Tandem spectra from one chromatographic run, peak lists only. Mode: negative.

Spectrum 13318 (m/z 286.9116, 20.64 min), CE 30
232.924 999

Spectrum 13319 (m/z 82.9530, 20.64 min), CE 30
66.958 39
82.953 999

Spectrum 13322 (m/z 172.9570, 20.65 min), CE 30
154.946 999
172.957 133

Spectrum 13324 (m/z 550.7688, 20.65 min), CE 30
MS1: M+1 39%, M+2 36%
84.019 20
215.174 21
274.881 76
394.434 21
508.812 32
532.759 503
550.769 999

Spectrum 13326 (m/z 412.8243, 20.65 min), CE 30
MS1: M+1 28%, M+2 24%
82.953 24
254.906 7
370.869 6
395.820 5
412.825 999

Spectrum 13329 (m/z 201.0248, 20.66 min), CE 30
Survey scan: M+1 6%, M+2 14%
59.013 999
157.035 115
201.025 309

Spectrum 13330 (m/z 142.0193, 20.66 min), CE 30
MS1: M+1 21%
59.013 640
60.016 999
126.122 324

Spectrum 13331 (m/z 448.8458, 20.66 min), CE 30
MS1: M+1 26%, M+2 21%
412.825 999

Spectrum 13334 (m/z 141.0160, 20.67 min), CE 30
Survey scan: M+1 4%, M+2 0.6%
57.362 208
59.013 999
61.529 168
70.228 177
70.329 174
84.564 177
88.738 181
107.287 234
110.287 170
111.899 191

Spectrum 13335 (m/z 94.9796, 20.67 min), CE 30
76.969 999
94.980 265

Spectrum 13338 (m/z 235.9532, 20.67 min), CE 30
61.987 999

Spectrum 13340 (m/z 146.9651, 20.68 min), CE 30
61.987 999
85.888 105
105.209 81
107.285 81
111.668 82
114.250 92
115.580 81
120.628 95

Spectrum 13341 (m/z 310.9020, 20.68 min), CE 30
274.881 999
292.891 562

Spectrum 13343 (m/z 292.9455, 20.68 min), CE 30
232.924 218
274.881 999

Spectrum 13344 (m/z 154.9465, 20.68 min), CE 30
59.013 999
154.946 176

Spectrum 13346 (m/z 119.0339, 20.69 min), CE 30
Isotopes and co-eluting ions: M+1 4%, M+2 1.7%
68.986 852
73.090 751
94.029 999
109.140 932

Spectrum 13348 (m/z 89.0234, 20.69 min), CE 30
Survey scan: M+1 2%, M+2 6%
60.992 27
71.013 25
89.023 999

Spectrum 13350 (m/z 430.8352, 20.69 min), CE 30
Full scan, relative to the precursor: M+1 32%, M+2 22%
412.825 999

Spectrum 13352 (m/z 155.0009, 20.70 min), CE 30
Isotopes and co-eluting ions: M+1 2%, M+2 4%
59.013 999

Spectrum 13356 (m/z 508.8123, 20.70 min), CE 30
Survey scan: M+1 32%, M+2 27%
412.825 47
490.802 408
508.813 999

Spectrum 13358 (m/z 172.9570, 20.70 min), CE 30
154.947 999
172.957 130

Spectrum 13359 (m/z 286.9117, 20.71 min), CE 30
232.924 999

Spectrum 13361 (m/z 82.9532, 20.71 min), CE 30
66.958 35
82.953 999

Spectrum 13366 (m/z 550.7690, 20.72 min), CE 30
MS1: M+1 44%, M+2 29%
69.881 26
274.881 87
532.758 596
550.769 999

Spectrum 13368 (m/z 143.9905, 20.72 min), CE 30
61.987 999
67.070 466
102.931 568

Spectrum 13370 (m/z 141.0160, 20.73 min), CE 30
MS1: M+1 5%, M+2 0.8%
59.013 999
78.071 135
82.001 125
85.886 154

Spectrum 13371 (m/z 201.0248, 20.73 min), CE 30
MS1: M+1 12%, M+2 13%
59.013 999
157.035 108
201.025 287

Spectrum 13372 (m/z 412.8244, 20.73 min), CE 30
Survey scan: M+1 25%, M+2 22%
82.953 28
254.906 8
370.868 7
412.825 999

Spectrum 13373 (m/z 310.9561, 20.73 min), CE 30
274.881 999
292.891 550

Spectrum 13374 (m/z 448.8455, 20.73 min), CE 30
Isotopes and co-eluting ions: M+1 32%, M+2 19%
412.825 999

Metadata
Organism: Mus musculus
Acquired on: Thermo Q Exactive HF-X Orbitrap
Extract: acetonitrile/methanol/water 4/4/2
Treatment: fasting 18 h
Method: HILIC negative mode
Genotype: hepatic Pptc7 knockout
Material: Liver
Study: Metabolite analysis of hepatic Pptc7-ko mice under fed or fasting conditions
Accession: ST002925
